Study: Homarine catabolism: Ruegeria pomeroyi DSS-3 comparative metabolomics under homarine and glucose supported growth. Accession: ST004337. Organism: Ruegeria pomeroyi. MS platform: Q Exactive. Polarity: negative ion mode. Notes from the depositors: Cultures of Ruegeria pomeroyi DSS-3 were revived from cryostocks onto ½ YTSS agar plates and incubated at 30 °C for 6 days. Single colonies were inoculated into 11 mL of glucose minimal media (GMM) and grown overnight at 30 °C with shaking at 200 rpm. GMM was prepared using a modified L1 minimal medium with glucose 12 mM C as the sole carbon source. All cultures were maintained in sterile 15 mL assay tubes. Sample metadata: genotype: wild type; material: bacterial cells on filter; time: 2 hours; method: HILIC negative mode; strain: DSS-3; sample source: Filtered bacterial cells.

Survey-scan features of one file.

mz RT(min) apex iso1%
135.055 12.35 5.8e4 -
166.061 12.35 5.0e4 -
184.062 12.35 4.9e4 -
133.040 12.35 4.8e4 -
165.077 12.35 4.8e4 -
210.078 12.35 4.8e4 -
135.067 12.35 4.5e4 -
119.024 12.35 4.3e4 -
129.029 12.35 4.2e4 -
191.093 12.35 3.9e4 -
396.957 12.37 1.4e5 -
61.036 12.37 1.2e5 -
173.046 12.37 6.6e4 -
187.062 12.37 6.2e4 -
119.060 12.37 3.3e4 -
318.980 12.39 1.2e5 -
167.996 12.39 5.4e4 -
163.024 12.40 6.2e4 -
166.995 12.42 1.5e5 -
206.988 12.42 6.2e4 -
168.990 12.42 4.5e4 -
152.034 12.42 4.3e4 -
340.962 12.42 3.6e4 -
214.080 12.44 1.5e5 -
213.074 12.44 1.4e5 -
293.176 12.44 7.7e4 -
80.011 12.44 7.6e4 -
195.029 12.44 5.1e4 -
313.018 12.44 4.8e4 -
108.995 12.44 4.4e4 -
228.070 12.44 3.4e4 -
117.091 12.45 6.6e4 -
112.014 12.45 5.3e4 -
61.026 12.45 5.2e4 -
72.008 12.47 6.5e4 -
126.030 12.47 4.5e4 -
61.017 12.50 1.6e5 -
257.114 12.50 4.7e4 -
82.048 12.50 4.7e4 -
297.107 12.52 1.2e5 -
210.913 12.52 3.9e4 -
68.995 12.55 5.0e4 -
157.011 12.55 4.2e4 -
150.030 12.55 4.0e4 -
129.029 12.55 3.7e4 -
136.936 12.55 3.7e4 -
71.013 12.57 3.9e4 -
84.989 12.57 3.7e4 -
300.904 12.58 5.5e4 -
161.008 12.58 5.0e4 -
119.024 12.58 4.6e4 -
370.869 12.58 4.1e4 -
146.071 12.60 9.0e4 -
160.051 12.60 7.3e4 -
172.062 12.60 6.6e4 -
116.024 12.60 4.8e4 -
204.089 12.60 4.4e4 -
164.046 12.60 4.3e4 -
88.987 12.60 3.8e4 -
134.046 12.62 8.9e4 -
500.202 12.63 6.9e4 -
193.035 12.65 7.5e4 -
61.011 12.65 3.6e4 -
227.201 12.66 3.7e4 -
416.145 12.68 2.8e5 -
374.128 12.68 4.5e4 -
459.114 12.68 4.5e4 -
139.975 12.68 3.4e4 -
375.131 12.70 2.8e5 -
355.153 12.70 9.2e4 -
473.083 12.70 6.8e4 -
397.113 12.70 6.2e4 -
61.026 12.70 5.2e4 -
293.891 12.70 4.9e4 -
84.989 12.70 3.7e4 -
134.046 12.72 1.4e5 -
389.126 12.72 1.2e5 -
415.141 12.72 4.8e4 -
351.143 12.72 4.6e4 -
152.999 12.72 4.4e4 -
213.074 12.73 1.2e5 -
133.059 12.73 4.5e4 -
391.123 12.73 4.5e4 -
481.096 12.75 6.7e4 -
133.040 12.75 4.4e4 -
221.154 12.75 4.1e4 -
103.002 12.77 2.3e5 -
107.037 12.77 4.0e4 -
175.024 12.78 7.2e4 -
312.900 12.78 5.9e4 -
181.013 12.78 5.8e4 -
229.011 12.78 4.8e4 -
204.913 12.78 4.6e4 -
121.028 12.80 2.7e5 -
99.008 12.80 3.6e4 -
426.022 12.81 1.3e5 -
322.045 12.83 1.2e5 -
61.036 12.83 7.0e4 -
171.138 12.83 5.0e4 -
78.918 12.83 4.3e4 -
